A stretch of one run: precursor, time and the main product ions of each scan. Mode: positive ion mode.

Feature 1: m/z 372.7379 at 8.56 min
62.9283  0.53
67.0535  0.34
69.0690  0.42
71.0489  0.25
71.0848  0.49
73.0272  0.25
77.0379  0.27
81.0694  0.36
83.0846  0.26
89.0591  1.00
95.0847  0.41
109.0999  0.27
149.0218  0.37
283.2610  0.27

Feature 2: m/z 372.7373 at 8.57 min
62.9285  0.50
64.9261  0.23
67.0536  0.34
69.0688  0.37
70.0643  0.29
71.0851  0.42
73.0277  0.22
77.0378  0.27
81.0688  0.31
83.0846  0.29
89.0587  1.00
95.0846  0.35
149.0215  0.41
283.2609  0.31

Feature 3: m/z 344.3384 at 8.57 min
62.9281  0.47
67.0536  0.38
69.0690  0.36
70.0651  0.25
71.0487  0.24
71.0849  0.58
81.0689  0.37
83.0848  0.24
85.1002  0.24
89.0589  1.00
91.0529  0.24
95.0846  0.33
149.0216  0.38
283.2611  0.28

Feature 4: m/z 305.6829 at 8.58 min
62.9281  0.54
67.0535  0.46
69.0691  0.35
70.0644  0.26
71.0848  0.57
81.0685  0.39
83.0844  0.28
87.0432  0.30
89.0589  1.00
95.0844  0.42
109.0996  0.26
133.0863  0.28
149.0220  0.40
283.2614  0.32

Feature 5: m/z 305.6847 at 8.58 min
60.0805  0.30
62.9283  0.45
67.0534  0.45
69.0688  0.37
71.0481  0.26
71.0848  0.52
77.0382  0.27
81.0688  0.38
85.1007  0.27
87.0430  0.28
89.0589  1.00
95.0850  0.33
149.0218  0.27
283.2620  0.26

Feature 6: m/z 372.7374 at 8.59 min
60.0803  0.37
62.9280  0.45
64.9263  0.24
67.0536  0.38
69.0693  0.34
70.0646  0.29
71.0485  0.24
71.0849  0.50
81.0691  0.38
85.1009  0.25
87.0433  0.26
89.0588  1.00
95.0843  0.37
149.0219  0.31

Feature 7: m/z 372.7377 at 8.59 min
60.0803  0.54
62.9284  0.67
64.9260  0.29
67.0538  0.45
69.0691  0.52
70.0646  0.32
71.0850  0.55
77.0379  0.30
79.0533  0.34
81.0687  0.41
89.0589  1.00
95.0845  0.47
109.0996  0.30
283.2615  0.29

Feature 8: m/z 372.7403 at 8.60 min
60.0804  0.55
62.9282  0.64
67.0535  0.38
69.0691  0.40
70.0640  0.25
71.0486  0.27
71.0848  0.54
77.0374  0.32
81.0689  0.45
83.0848  0.27
87.0434  0.28
89.0590  1.00
95.0849  0.41
283.2613  0.31

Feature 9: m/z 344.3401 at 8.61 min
60.0805  0.67
62.9284  0.51
67.0534  0.38
69.0693  0.41
70.0645  0.27
71.0485  0.24
71.0851  0.60
77.0380  0.25
81.0687  0.29
83.0849  0.23
89.0589  1.00
95.0846  0.32
109.0998  0.27
133.0863  0.22

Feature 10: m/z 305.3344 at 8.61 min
60.0802  0.85
62.9282  0.64
67.0535  0.43
69.0692  0.49
71.0846  0.54
77.0378  0.32
81.0692  0.41
83.0845  0.33
85.1007  0.30
89.0588  1.00
95.0846  0.42
109.1001  0.31
133.0863  0.29
283.2612  0.28

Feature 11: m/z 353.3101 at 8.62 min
60.0745  0.88
62.9222  0.55
64.9202  0.27
67.0467  0.33
69.0624  0.33
70.0580  0.34
71.0781  0.51
81.0611  0.45
83.0765  0.33
89.0503  1.00
91.0440  0.32
95.0754  0.32
97.0906  0.25
283.2336  0.30

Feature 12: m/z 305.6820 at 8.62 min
60.0802  1.00
62.9283  0.53
67.0533  0.35
69.0688  0.41
70.0646  0.29
71.0482  0.23
71.0848  0.56
77.0377  0.26
81.0691  0.33
83.0847  0.26
85.1003  0.25
87.0432  0.32
89.0589  0.94
95.0844  0.33

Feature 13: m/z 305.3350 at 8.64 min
60.0803  1.00
62.9283  0.54
67.0534  0.32
69.0694  0.34
70.0646  0.21
71.0485  0.25
71.0848  0.54
77.0380  0.37
79.0538  0.22
81.0696  0.36
83.0846  0.21
89.0590  0.85
95.0845  0.26
283.2614  0.24

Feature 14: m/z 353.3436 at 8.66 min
60.0805  1.00
62.9284  0.51
64.9263  0.24
67.0535  0.31
69.0692  0.29
70.0646  0.30
71.0849  0.41
77.0377  0.27
79.0536  0.20
81.0691  0.26
87.0435  0.30
89.0591  0.82
91.0531  0.22
95.0846  0.26

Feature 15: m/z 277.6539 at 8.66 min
60.0802  1.00
62.9284  0.63
67.0535  0.38
69.0687  0.33
70.0650  0.29
71.0847  0.44
81.0692  0.33
83.0846  0.23
85.1005  0.26
89.0587  0.96
93.0683  0.25
95.0843  0.34
109.1000  0.27
133.0852  0.30

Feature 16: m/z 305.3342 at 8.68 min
60.0803  1.00
62.9284  0.78
64.9263  0.29
67.0533  0.37
69.0693  0.31
71.0848  0.54
73.0274  0.26
77.0382  0.30
81.0694  0.35
83.0844  0.24
85.1006  0.24
89.0588  0.97
91.0536  0.27
95.0846  0.38

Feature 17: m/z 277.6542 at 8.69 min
60.0803  0.68
62.9283  0.62
64.9264  0.27
67.0536  0.26
69.0694  0.35
70.0654  0.26
71.0850  0.38
77.0376  0.33
79.0533  0.27
81.0687  0.32
83.0843  0.26
89.0589  1.00
91.0536  0.29
95.0843  0.26

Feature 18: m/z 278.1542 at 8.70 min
60.0803  0.49
62.9282  0.68
64.9263  0.25
67.0534  0.35
69.0692  0.36
70.0648  0.33
71.0848  0.40
73.0275  0.25
77.0378  0.38
81.0689  0.33
87.0435  0.25
89.0588  1.00
91.0535  0.24
133.0860  0.23

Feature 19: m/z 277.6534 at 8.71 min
60.0802  0.48
62.9284  0.67
64.9267  0.28
67.0536  0.36
70.0646  0.30
71.0855  0.44
77.0382  0.27
81.0688  0.28
85.0999  0.24
87.0440  0.24
89.0590  1.00
91.0539  0.24
95.0843  0.27
133.0848  0.28

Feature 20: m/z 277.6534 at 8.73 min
60.0803  0.38
62.9283  0.70
64.9260  0.25
67.0534  0.37
69.0691  0.21
70.0646  0.26
71.0851  0.32
73.0276  0.21
77.0382  0.31
87.0429  0.27
89.0594  1.00
91.0538  0.31
95.0845  0.30
133.0857  0.23

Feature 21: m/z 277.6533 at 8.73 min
60.0803  0.33
62.9283  0.66
64.9266  0.33
67.0531  0.26
69.0691  0.24
70.0642  0.35
71.0847  0.39
77.0374  0.31
79.0521  0.23
81.0693  0.29
87.0436  0.26
89.0590  1.00
91.0532  0.30
95.0846  0.25

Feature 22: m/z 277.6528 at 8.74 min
60.0801  0.42
62.9283  0.89
64.9263  0.40
67.0539  0.36
69.0691  0.25
70.0647  0.38
71.0851  0.42
73.0280  0.24
77.0380  0.35
81.0689  0.28
87.0433  0.29
89.0590  1.00
95.0844  0.23
133.0855  0.28

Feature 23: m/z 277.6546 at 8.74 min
60.0806  0.26
62.9283  0.81
64.9264  0.37
67.0534  0.30
69.0694  0.32
70.0648  0.32
71.0850  0.24
73.0282  0.23
77.0377  0.30
81.0690  0.34
87.0431  0.27
89.0588  1.00
91.0536  0.37
95.0848  0.26

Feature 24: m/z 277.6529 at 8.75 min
60.0801  0.29
62.9284  0.72
64.9267  0.35
67.0532  0.33
70.0642  0.24
71.0493  0.22
71.0848  0.38
73.0282  0.25
77.0379  0.34
79.0533  0.26
81.0693  0.22
89.0588  1.00
91.0540  0.23
95.0853  0.22

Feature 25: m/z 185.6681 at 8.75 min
60.0800  0.22
62.9283  0.81
64.9268  0.38
67.0529  0.38
70.0647  0.34
71.0847  0.32
73.0276  0.26
77.0380  0.42
79.0532  0.22
81.0688  0.24
87.0432  0.33
89.0589  1.00
95.0847  0.24
133.0863  0.24

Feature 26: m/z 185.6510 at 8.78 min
60.0750  0.19
62.9225  1.00
64.9207  0.36
67.0471  0.25
69.0633  0.21
70.0581  0.25
71.0784  0.25
73.0211  0.24
77.0305  0.25
81.0624  0.19
84.9510  0.20
87.0358  0.24
89.0508  0.77
91.0452  0.21

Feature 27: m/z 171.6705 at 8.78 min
60.0804  0.14
62.9283  1.00
64.9264  0.43
67.0533  0.19
69.0688  0.15
70.0638  0.20
71.0487  0.16
77.0381  0.18
84.9586  0.14
87.0429  0.20
89.0589  0.62
91.0536  0.17
95.0839  0.17
133.0854  0.19

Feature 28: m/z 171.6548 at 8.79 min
62.9284  1.00
64.9267  0.43
65.0372  0.11
67.0536  0.15
70.0638  0.13
71.0851  0.19
73.0280  0.18
77.0375  0.28
79.0537  0.12
81.0689  0.15
84.9588  0.20
87.0427  0.17
89.0592  0.61
133.0852  0.14

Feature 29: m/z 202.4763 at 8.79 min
60.0803  0.14
62.9282  1.00
64.9264  0.43
67.0535  0.17
70.0647  0.13
71.0492  0.13
71.0851  0.21
73.0282  0.17
77.0378  0.21
81.0687  0.13
84.9588  0.24
87.0430  0.19
89.0589  0.60
91.0532  0.14

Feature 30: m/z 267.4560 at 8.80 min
62.9284  1.00
64.9262  0.39
67.0531  0.12
70.0645  0.12
71.0849  0.15
73.0274  0.12
77.0386  0.17
79.0536  0.12
84.9589  0.22
87.0437  0.14
89.0588  0.45
95.0844  0.13
133.0847  0.18
214.9163  0.11

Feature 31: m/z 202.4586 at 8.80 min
62.9285  1.00
64.9265  0.39
67.0532  0.10
69.0687  0.09
70.0651  0.14
73.0282  0.12
77.0382  0.12
79.0531  0.08
81.0691  0.09
84.9588  0.24
87.0433  0.12
89.0589  0.35
91.0530  0.12
133.0842  0.09

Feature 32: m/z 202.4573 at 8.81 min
62.9283  1.00
64.9265  0.43
67.0535  0.11
69.0679  0.09
71.0847  0.09
73.0286  0.14
77.0374  0.14
79.0529  0.11
81.0692  0.10
84.9591  0.22
87.0441  0.08
89.0589  0.44
133.0851  0.13
140.9156  0.08

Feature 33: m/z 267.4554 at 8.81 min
60.0804  0.08
62.9284  1.00
64.9265  0.42
67.0535  0.09
69.0694  0.08
70.0649  0.08
73.0271  0.12
77.0381  0.08
79.0535  0.07
84.9581  0.18
87.0436  0.09
89.0591  0.33
133.0849  0.09
214.9156  0.16

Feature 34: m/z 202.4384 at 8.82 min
62.9220  1.00
64.9199  0.45
67.0470  0.09
70.0582  0.10
71.0785  0.06
72.9288  0.09
73.0201  0.09
77.0303  0.11
79.0459  0.08
84.9504  0.30
87.0346  0.11
89.0499  0.40
133.0724  0.11
140.9020  0.09

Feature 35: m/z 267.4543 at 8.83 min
62.9283  1.00
64.9265  0.34
69.0694  0.06
70.0644  0.06
72.9360  0.07
73.0279  0.13
77.0377  0.11
79.0538  0.10
84.9591  0.25
87.0433  0.11
89.0590  0.31
133.0846  0.09
140.9154  0.10
214.9160  0.15

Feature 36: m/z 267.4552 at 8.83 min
62.9283  1.00
64.9263  0.48
71.0490  0.07
72.9361  0.10
73.0274  0.10
77.0372  0.12
81.0698  0.09
84.9588  0.22
87.0433  0.13
89.0587  0.33
91.0531  0.08
133.0843  0.10
140.9162  0.11
214.9161  0.17

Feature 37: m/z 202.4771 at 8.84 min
62.9284  1.00
64.9264  0.46
67.0532  0.07
70.0643  0.07
71.0848  0.07
72.9363  0.08
73.0271  0.10
77.0374  0.13
79.0525  0.06
84.9595  0.22
87.0426  0.11
89.0589  0.34
133.0849  0.09
140.9143  0.08

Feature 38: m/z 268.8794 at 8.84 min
62.9284  1.00
64.9265  0.40
67.0533  0.07
72.9361  0.10
73.0277  0.09
77.0377  0.10
81.0690  0.06
84.9588  0.19
87.0433  0.10
89.0592  0.31
91.0531  0.05
133.0850  0.06
140.9164  0.08
214.9156  0.14

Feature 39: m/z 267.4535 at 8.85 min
62.9283  1.00
64.9262  0.40
67.0539  0.07
72.9364  0.09
73.0274  0.07
77.0378  0.12
79.0533  0.08
84.9589  0.24
87.0438  0.13
89.0591  0.25
91.0539  0.08
133.0842  0.08
140.9157  0.09
214.9164  0.20

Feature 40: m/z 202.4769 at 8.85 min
62.9284  1.00
64.9267  0.44
67.0537  0.06
72.9366  0.08
73.0278  0.08
77.0378  0.11
80.0526  0.06
84.9588  0.22
87.0432  0.11
89.0588  0.35
91.0533  0.07
93.0686  0.06
133.0854  0.09
140.9161  0.08

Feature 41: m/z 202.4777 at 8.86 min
62.9283  1.00
64.9266  0.43
67.0530  0.07
70.0644  0.09
72.9364  0.11
73.0275  0.10
77.0383  0.11
79.0540  0.07
81.0685  0.06
84.9590  0.23
87.0425  0.08
89.0585  0.30
133.0852  0.07
140.9154  0.08

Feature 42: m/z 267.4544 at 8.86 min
62.9283  1.00
64.9264  0.35
70.0638  0.08
71.0848  0.06
72.9361  0.08
73.0281  0.06
77.0375  0.08
80.0521  0.06
84.9592  0.26
87.0434  0.09
89.0590  0.29
133.0855  0.08
140.9161  0.11
214.9166  0.16

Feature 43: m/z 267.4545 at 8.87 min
62.9284  1.00
64.9263  0.41
67.0538  0.07
70.0648  0.10
72.9358  0.08
73.0272  0.06
77.0377  0.08
79.0532  0.07
80.0541  0.08
84.9589  0.22
87.0430  0.12
89.0590  0.31
140.9157  0.10
214.9159  0.13

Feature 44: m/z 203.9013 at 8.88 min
62.9283  1.00
64.9268  0.47
65.0378  0.06
67.0535  0.09
71.9289  0.07
72.9366  0.11
73.0279  0.11
77.0381  0.16
84.9587  0.26
87.0436  0.08
89.0588  0.36
91.0530  0.07
133.0851  0.08
140.9155  0.09

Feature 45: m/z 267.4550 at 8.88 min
62.9283  1.00
64.9266  0.47
67.0539  0.07
70.0648  0.08
71.0841  0.06
72.9366  0.10
73.0278  0.08
77.0373  0.09
84.9587  0.24
87.0430  0.08
89.0589  0.30
133.0845  0.07
140.9153  0.11
214.9166  0.13

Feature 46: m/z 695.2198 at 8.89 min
62.9284  1.00
64.9264  0.41
70.0645  0.06
71.0490  0.07
72.9361  0.10
73.0271  0.06
77.0377  0.08
79.0541  0.06
84.9588  0.22
87.0431  0.06
89.0590  0.34
133.0847  0.08
140.9163  0.08
214.9171  0.13

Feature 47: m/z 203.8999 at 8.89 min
62.9284  1.00
64.9263  0.42
65.0380  0.05
67.0536  0.05
69.0694  0.04
70.0651  0.06
72.9364  0.10
73.0278  0.10
77.0377  0.13
84.9588  0.20
87.0430  0.09
89.0583  0.20
91.0532  0.08
133.0837  0.10

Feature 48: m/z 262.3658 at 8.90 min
62.9284  1.00
64.9267  0.46
67.0537  0.06
70.0650  0.07
72.9363  0.07
73.0274  0.08
77.0380  0.07
84.9590  0.24
87.0430  0.12
89.0592  0.23
96.9263  0.06
133.0846  0.06
140.9152  0.07
214.9169  0.09

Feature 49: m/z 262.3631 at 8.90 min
62.9283  1.00
64.9266  0.40
70.0635  0.06
71.9290  0.06
72.9369  0.05
77.0374  0.08
79.0529  0.05
84.9585  0.18
87.0429  0.09
89.0598  0.27
91.0522  0.05
133.0840  0.07
140.9152  0.06
214.9157  0.12

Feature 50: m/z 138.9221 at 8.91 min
62.9283  1.00
64.9265  0.43
65.0385  0.06
70.0652  0.06
71.9283  0.06
72.9361  0.07
73.0278  0.07
77.0376  0.13
80.0524  0.05
84.9593  0.19
87.0429  0.10
89.0588  0.20
91.0525  0.09
133.0857  0.06

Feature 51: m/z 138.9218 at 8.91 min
62.9283  1.00
64.9266  0.47
67.0535  0.08
69.0689  0.06
71.0487  0.06
71.9293  0.05
72.9364  0.10
73.0273  0.07
77.0375  0.12
79.0526  0.06
84.9588  0.21
87.0433  0.07
89.0589  0.28
133.0862  0.08

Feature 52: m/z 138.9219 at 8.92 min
62.9283  1.00
64.9265  0.41
67.0541  0.07
70.0649  0.06
71.9286  0.06
72.9361  0.12
73.0272  0.05
77.0382  0.08
81.0685  0.05
84.9589  0.15
87.0428  0.08
89.0588  0.22
91.0531  0.09
133.0854  0.05

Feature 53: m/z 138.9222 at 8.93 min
62.9284  1.00
64.9263  0.36
65.0379  0.06
67.0531  0.06
70.0640  0.06
72.9364  0.13
73.0283  0.08
77.0376  0.12
80.0509  0.06
84.9586  0.19
87.0437  0.09
89.0591  0.21
91.0533  0.09
133.0841  0.08

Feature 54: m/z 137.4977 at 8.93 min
62.9284  1.00
64.9263  0.43
65.0378  0.07
67.0537  0.05
72.9364  0.11
73.0273  0.05
77.0372  0.09
80.0497  0.05
81.0691  0.06
84.9587  0.15
87.0424  0.08
89.0589  0.20
91.0535  0.09
133.0838  0.05

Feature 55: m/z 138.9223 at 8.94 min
62.9283  1.00
64.9268  0.40
70.0645  0.05
72.9364  0.09
73.0275  0.06
77.0378  0.12
79.0533  0.04
80.0536  0.05
84.9590  0.15
87.0434  0.08
89.0587  0.14
91.0536  0.10
93.0696  0.05
133.0863  0.07

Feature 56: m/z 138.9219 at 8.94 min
62.9287  1.00
64.9266  0.41
67.0535  0.05
70.0648  0.10
71.9293  0.05
72.9362  0.08
73.0279  0.06
77.0378  0.12
79.0523  0.04
84.9588  0.13
87.0437  0.11
89.0584  0.15
91.0528  0.06
133.0856  0.06

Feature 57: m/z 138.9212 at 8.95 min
62.9284  1.00
64.9263  0.44
65.0379  0.06
67.0533  0.07
70.0650  0.05
71.9288  0.04
72.9364  0.05
73.0283  0.06
77.0386  0.10
84.9592  0.14
87.0436  0.06
89.0588  0.18
91.0534  0.06
133.0845  0.05

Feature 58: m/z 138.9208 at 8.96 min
62.9286  1.00
64.9266  0.40
65.0380  0.07
70.0643  0.07
72.9364  0.10
73.0279  0.04
77.0382  0.13
79.0534  0.10
81.0677  0.05
84.9588  0.15
87.0434  0.05
89.0590  0.21
90.9760  0.04
91.0539  0.04

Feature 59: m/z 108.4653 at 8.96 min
62.9283  1.00
64.9268  0.39
67.0538  0.06
69.0694  0.05
70.0647  0.07
71.0476  0.05
72.9363  0.09
73.0281  0.07
77.0377  0.12
81.0682  0.05
84.9579  0.14
87.0429  0.06
89.0591  0.15
91.0533  0.07

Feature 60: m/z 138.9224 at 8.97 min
62.9284  1.00
64.9265  0.42
67.0531  0.05
70.0646  0.05
71.9281  0.05
72.9359  0.12
73.0275  0.05
77.0374  0.14
79.0543  0.05
80.0519  0.06
84.9596  0.11
87.0426  0.05
89.0581  0.11
133.0839  0.05

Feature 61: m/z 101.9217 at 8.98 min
62.9284  1.00
64.9266  0.52
65.0371  0.05
72.9366  0.09
73.0282  0.04
77.0384  0.12
79.0528  0.07
81.0705  0.07
84.9578  0.08
87.0425  0.06
89.0585  0.17
91.0532  0.04
93.0691  0.05
95.0846  0.05

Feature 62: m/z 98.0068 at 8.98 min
62.9283  1.00
64.9263  0.40
65.0375  0.06
67.0538  0.06
69.0702  0.04
71.0486  0.05
71.9297  0.05
72.9362  0.07
73.0274  0.04
77.0367  0.13
79.0539  0.07
84.9593  0.10
87.0433  0.06
89.0581  0.12

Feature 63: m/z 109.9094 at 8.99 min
62.9284  1.00
64.9267  0.47
65.0378  0.04
67.0534  0.05
70.0652  0.05
71.9283  0.05
72.9363  0.14
77.0386  0.12
79.0526  0.07
84.9586  0.11
87.0437  0.07
89.0593  0.09
90.9750  0.06
94.0648  0.05

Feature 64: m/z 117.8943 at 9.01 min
62.9282  1.00
64.9267  0.39
65.0379  0.06
67.0538  0.07
70.0649  0.05
72.9357  0.07
77.0377  0.15
79.0538  0.06
80.0500  0.07
84.9586  0.11
89.0584  0.13
91.0527  0.07
93.0686  0.05
95.0856  0.04

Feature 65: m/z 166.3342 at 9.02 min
62.9285  1.00
64.9267  0.42
67.0531  0.04
70.0639  0.07
71.9271  0.04
72.9363  0.13
73.0276  0.06
77.0376  0.11
79.0527  0.04
81.0678  0.04
84.9586  0.08
89.0596  0.09
91.0535  0.06
133.0851  0.05

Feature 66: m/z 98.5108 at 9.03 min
62.9283  1.00
64.9265  0.36
67.0537  0.05
70.0639  0.04
71.0473  0.04
72.9364  0.09
77.0383  0.14
79.0538  0.04
84.9586  0.10
87.0426  0.04
89.0587  0.09
90.9754  0.05
91.0529  0.11

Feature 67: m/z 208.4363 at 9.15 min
62.9283  1.00
64.9267  0.35
67.0529  0.05
70.0636  0.05
72.9373  0.06
77.0375  0.12
79.0530  0.05
89.0589  0.08
90.9746  0.09
91.0529  0.05

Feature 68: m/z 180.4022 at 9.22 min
62.9285  1.00
64.9263  0.48
65.0386  0.07
67.0540  0.05
71.9285  0.04
72.9360  0.11
77.0374  0.14
79.0522  0.07
90.9757  0.09
91.0535  0.06

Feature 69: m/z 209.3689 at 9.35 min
62.9285  1.00
64.9267  0.43
65.0368  0.04
71.9288  0.04
72.9361  0.05
77.0381  0.10
79.0540  0.07
84.9584  0.05
90.9755  0.11
91.0537  0.07

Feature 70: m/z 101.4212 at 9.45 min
62.9282  1.00
64.9263  0.42
65.0380  0.05
67.0531  0.05
72.9356  0.05
73.0282  0.04
77.0384  0.12
89.0594  0.04
90.9749  0.06
91.0534  0.08

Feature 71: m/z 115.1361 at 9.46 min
62.9284  1.00
64.9265  0.44
67.0534  0.06
72.9356  0.05
77.0379  0.16
79.0535  0.07
90.9754  0.07
93.0695  0.05

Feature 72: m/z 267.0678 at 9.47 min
62.9284  1.00
64.9265  0.39
65.0382  0.05
70.0644  0.04
72.9374  0.10
77.0375  0.15
90.9762  0.10
91.0537  0.06
112.8946  0.04

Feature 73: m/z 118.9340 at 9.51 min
62.9284  1.00
64.9269  0.50
65.0377  0.06
71.9287  0.05
72.9362  0.07
77.0378  0.16
79.0540  0.05
90.9744  0.13

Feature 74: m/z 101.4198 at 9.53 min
62.9283  1.00
64.9266  0.37
65.0375  0.06
67.0535  0.09
71.9281  0.05
72.9359  0.06
77.0376  0.15
84.9582  0.04
90.9751  0.04
91.0537  0.07

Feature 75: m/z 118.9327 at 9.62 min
62.9283  1.00
64.9267  0.42
65.0374  0.07
67.0532  0.05
72.9367  0.06
77.0381  0.16
84.9589  0.05
90.9753  0.08
91.0541  0.08
112.8948  0.05

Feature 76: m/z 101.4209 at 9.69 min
62.9283  1.00
64.9261  0.45
65.0379  0.09
72.9355  0.10
77.0382  0.18
79.0532  0.06
81.0686  0.06
90.9756  0.09
91.0533  0.08

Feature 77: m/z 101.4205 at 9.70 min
62.9284  1.00
64.9262  0.33
65.0376  0.05
67.0530  0.06
77.0382  0.17
79.0537  0.04
90.9757  0.08
91.0532  0.06
93.0682  0.05
96.9216  0.05

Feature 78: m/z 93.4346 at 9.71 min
62.9282  1.00
64.9267  0.38
65.0373  0.05
72.9370  0.08
77.0374  0.17
79.0536  0.08
84.9599  0.05
89.0592  0.06
90.9757  0.07
91.0535  0.09

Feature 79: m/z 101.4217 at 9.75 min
62.9285  1.00
64.9268  0.45
72.9357  0.05
77.0378  0.22
79.0536  0.09
89.0594  0.08
90.9768  0.13
91.0536  0.10

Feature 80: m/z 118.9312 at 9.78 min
62.9284  1.00
64.9265  0.51
67.0529  0.08
71.9288  0.06
72.9358  0.06
77.0383  0.13
79.0531  0.07
84.9578  0.05
89.0580  0.06
90.9753  0.11
91.0538  0.07

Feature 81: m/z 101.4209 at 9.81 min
62.9283  1.00
64.9267  0.37
65.0377  0.07
67.0525  0.06
69.0682  0.05
72.9359  0.05
77.0384  0.16
79.0543  0.08
84.9593  0.04
89.0603  0.07
90.9743  0.06
91.0535  0.10

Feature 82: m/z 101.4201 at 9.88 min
62.9284  1.00
64.9265  0.37
65.0369  0.06
67.0532  0.06
71.9278  0.06
77.0384  0.11
79.0545  0.08
81.0674  0.06
84.9589  0.05
90.9755  0.08
91.0539  0.08

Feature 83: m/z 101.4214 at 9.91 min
62.9283  1.00
64.9261  0.40
65.0376  0.06
67.0541  0.05
72.9363  0.05
77.0380  0.15
79.0532  0.05
84.9590  0.06
90.9755  0.08
91.0536  0.09
93.0692  0.05

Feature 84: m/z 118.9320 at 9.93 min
62.9283  1.00
64.9264  0.42
67.0530  0.07
72.9361  0.06
77.0383  0.17
79.0528  0.05
81.0697  0.07
89.0585  0.06
90.9755  0.09
91.0537  0.11
93.0687  0.06

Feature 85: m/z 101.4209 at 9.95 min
62.9283  1.00
64.9267  0.39
72.9365  0.08
77.0381  0.25
79.0530  0.05
90.9751  0.10
91.0534  0.09

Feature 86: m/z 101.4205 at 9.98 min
62.9281  1.00
64.9261  0.42
65.0382  0.06
72.9357  0.10
77.0377  0.15
79.0540  0.10
84.9585  0.06
90.9767  0.07
95.0844  0.06

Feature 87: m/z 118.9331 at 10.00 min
62.9283  1.00
64.9265  0.43
65.0383  0.07
67.0525  0.06
77.0379  0.21
79.0536  0.10
90.9750  0.06
91.0527  0.08
112.8945  0.06

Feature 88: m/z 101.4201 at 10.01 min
62.9284  1.00
64.9267  0.52
65.0382  0.08
67.0538  0.07
72.9354  0.07
77.0380  0.19
79.0530  0.06
81.0680  0.05
90.9750  0.08
91.0526  0.06

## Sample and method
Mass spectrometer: 6540 Q-TOF LC/MS
Preparation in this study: Purified toxin standards analysed by reverse-phase LC-MS/MS on an Agilent 6540 Q-TOF.
Run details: material: azaspiracid AZA-26; run type: standard
Title: MetaboLights MTBLS599 - GNPS Marine toxins spectral database for dereplication purpose
Tags: GNPS Metabolomics MetaboLights
